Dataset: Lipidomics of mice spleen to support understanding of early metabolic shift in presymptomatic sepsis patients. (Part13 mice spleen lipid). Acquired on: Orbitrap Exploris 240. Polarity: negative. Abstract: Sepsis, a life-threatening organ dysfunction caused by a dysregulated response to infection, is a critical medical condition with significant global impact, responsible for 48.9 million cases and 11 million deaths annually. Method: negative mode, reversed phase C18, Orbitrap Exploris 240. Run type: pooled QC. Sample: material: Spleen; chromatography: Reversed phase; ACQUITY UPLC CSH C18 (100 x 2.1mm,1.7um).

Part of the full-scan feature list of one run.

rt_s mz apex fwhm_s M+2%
284 908.060 3.3e5 3 -
284 731.066 9.6e5 5 -
284 823.184 7.8e5 8 -
284 671.099 6.2e5 6 -
284 915.192 5.4e5 7 -
284 943.067 4.9e5 3 -
284 917.171 3.2e5 10 -
285 837.174 9.3e5 5 83
285 732.066 8.1e5 3 40
285 795.517 7.0e5 3 -
285 201.071 6.2e5 6 -
285 871.183 5.8e5 8 -
285 847.087 4.0e5 7 -
285 784.188 2.9e5 7 -
286 804.100 1.4e6 5 -
286 581.140 7.1e5 5 -
286 918.032 6.6e5 11 -
286 227.495 6.0e5 4 -
286 243.053 5.5e5 5 -
286 507.121 4.2e5 7 -
286 945.066 4.2e5 12 -
286 201.052 4.0e5 7 -
286 828.196 1.2e6 5 -
286 203.074 1.2e6 5 -
286 858.117 4.9e5 7 -
286 200.802 4.2e5 5 -
286 288.936 4.1e5 63 -
286 821.117 3.7e5 3 -
286 505.123 3.6e5 7 -
287 804.296 1.0e6 3 -
287 922.028 9.2e5 4 -
287 783.188 5.6e5 5 -
287 847.204 5.1e5 7 -
287 925.141 4.2e5 7 -
287 924.143 3.9e5 9 -
287 886.110 3.7e5 7 -
287 941.147 2.8e5 12 -
288 909.076 6.3e5 4 -
288 908.063 4.5e5 2 -
288 877.158 1.7e6 12 -
288 944.066 6.3e5 6 -
288 729.177 3.8e5 5 -
289 872.185 3.9e5 9 -
289 759.151 3.4e5 3 -
290 903.115 1.5e6 12 -
290 654.302 9.7e5 5 -
290 905.062 4.7e5 9 -
290 669.119 3.4e5 5 -
290 890.092 3.2e5 4 -
290 952.094 2.6e5 5 -
290 761.151 2.2e5 2 -
290 942.068 5.0e5 6 -
290 502.859 1.9e5 12 -
291 921.030 5.7e5 14 -
291 893.154 5.1e5 4 63
291 919.033 4.4e5 5 -
291 898.079 3.4e5 6 -
291 915.091 1.9e5 4 -
292 819.517 1.8e6 6 16
292 907.059 4.2e5 14 -
292 695.129 6.6e5 5 42
292 906.063 3.5e5 12 -
293 704.026 3.3e5 4 96
293 714.054 3.1e5 5 64
295 871.006 4.6e5 6 52
295 976.020 3.7e5 5 41
295 975.021 3.1e5 5 -
295 930.055 2.4e5 7 -
296 779.116 1.9e6 5 91
296 857.131 1.6e6 6 60
296 903.980 1.3e6 6 -
296 934.066 1.1e6 5 45
296 806.134 1.1e6 5 55
296 699.094 1.0e6 5 42
296 877.112 9.4e5 5 72
296 581.049 5.6e5 4 27
296 653.087 5.0e5 5 40
296 869.009 3.9e5 6 -
296 949.118 3.8e5 3 -
296 965.990 3.6e5 5 59
296 912.016 3.6e5 5 -
296 974.020 3.2e5 5 -
296 919.165 3.1e5 6 67
296 872.065 2.9e5 3 -
296 932.059 2.9e5 5 -
296 963.990 2.7e5 5 -
296 879.039 2.6e5 7 -
296 861.124 2.3e5 5 -
297 938.091 6.6e5 5 75
297 799.140 4.2e5 7 50
297 787.147 3.7e5 5 -
297 818.066 3.5e5 8 93
297 849.111 3.3e5 4 87
297 717.105 3.0e5 5 54
297 948.119 2.9e5 6 -
297 815.141 2.4e5 5 -
297 845.532 9.5e5 5 -
297 808.035 2.5e5 8 88
299 699.185 2.4e5 5 44
301 920.032 4.3e5 6 -
301 793.169 2.5e5 5 -
301 794.173 2.1e5 5 -
301 566.443 1.9e5 5 -
303 848.057 4.0e5 5 90
303 858.086 2.8e5 10 57
303 829.134 2.7e5 6 61
304 341.049 2.2e5 18 -
305 207.837 3.7e5 18 -
305 893.154 3.2e5 7 72
306 937.999 2.2e5 5 108
307 917.097 2.9e5 5 65
307 927.970 2.6e5 4 103
307 1067.114 2.0e5 7 102
307 803.105 7.2e5 6 63
307 849.110 4.7e5 5 69
307 727.108 2.5e5 14 -
307 215.868 2.4e5 18 -
308 953.121 9.5e5 6 74
308 999.130 4.0e5 5 88
308 588.466 2.9e5 5 -
309 821.533 1.3e6 5 19
309 788.074 6.3e5 5 85
309 817.157 4.5e5 5 58
309 654.181 3.0e5 4 -
309 767.172 2.5e5 5 -
309 493.242 2.4e5 18 -
309 728.108 9.0e5 7 69
309 764.037 6.3e5 7 75
309 769.146 6.2e5 5 49
309 738.135 6.1e5 5 37
309 653.180 4.4e5 4 -
309 689.157 3.4e5 5 74
309 774.066 3.3e5 6 34
309 712.058 2.9e5 7 -
309 798.101 2.9e5 5 61
309 778.044 2.8e5 6 104
309 623.168 2.4e5 5 -
310 708.021 1.1e6 8 22
310 667.135 9.8e5 7 41
310 695.995 5.2e5 7 56
310 745.114 5.0e5 7 70
310 221.842 4.2e5 19 -
310 693.997 4.0e5 8 -
310 754.008 3.3e5 7 80
310 662.083 3.0e5 6 -
310 579.161 2.9e5 6 40
310 925.052 2.9e5 7 -
310 663.084 2.5e5 5 28
310 720.078 2.1e5 7 72
310 950.161 2.1e5 7 -
310 702.030 2.0e5 7 -
310 655.065 1.9e5 7 45
311 793.136 4.4e5 5 -
311 461.116 4.3e5 7 27
311 729.176 3.6e5 5 -
311 859.132 3.3e5 9 37
311 709.182 2.8e5 6 39
311 730.176 2.8e5 5 26
311 371.066 2.2e5 7 -
311 671.099 1.5e6 5 53
311 916.006 6.1e5 5 40
311 914.009 5.1e5 5 -
311 256.955 4.5e5 20 -
311 926.049 3.7e5 6 35
311 907.116 3.7e5 5 -
311 871.142 1.9e5 5 -
312 219.845 6.0e5 19 -
312 769.502 4.2e5 5 -
312 881.518 3.9e5 5 20
312 996.096 2.9e5 5 110
312 977.170 2.3e5 5 80
312 299.002 2.1e5 18 -
312 934.082 2.0e5 7 -
312 820.064 2.0e5 8 -
313 221.025 2.2e5 20 -
315 840.008 6.7e5 4 55
315 838.012 5.5e5 5 -
315 755.115 5.1e5 4 49
315 829.115 4.4e5 4 -
315 774.038 2.7e5 3 -
315 829.980 2.7e5 4 71
315 827.982 2.3e5 3 -
315 850.037 2.0e5 5 -
317 831.112 8.1e5 8 -
317 905.977 3.1e5 7 -
317 875.992 2.4e5 3 -
318 891.010 6.0e5 5 90
318 867.008 5.7e5 5 -
318 903.116 4.2e5 7 -
318 901.039 3.9e5 7 61
318 938.041 3.5e5 5 -
318 849.110 2.3e5 5 -
318 833.034 1.2e6 6 89
318 203.087 1.0e6 6 -
318 802.121 9.1e5 6 55
318 816.142 6.3e5 6 -
318 745.050 5.5e5 5 -
318 203.074 4.5e5 5 -
318 928.013 4.4e5 6 84
318 850.112 3.1e5 3 -
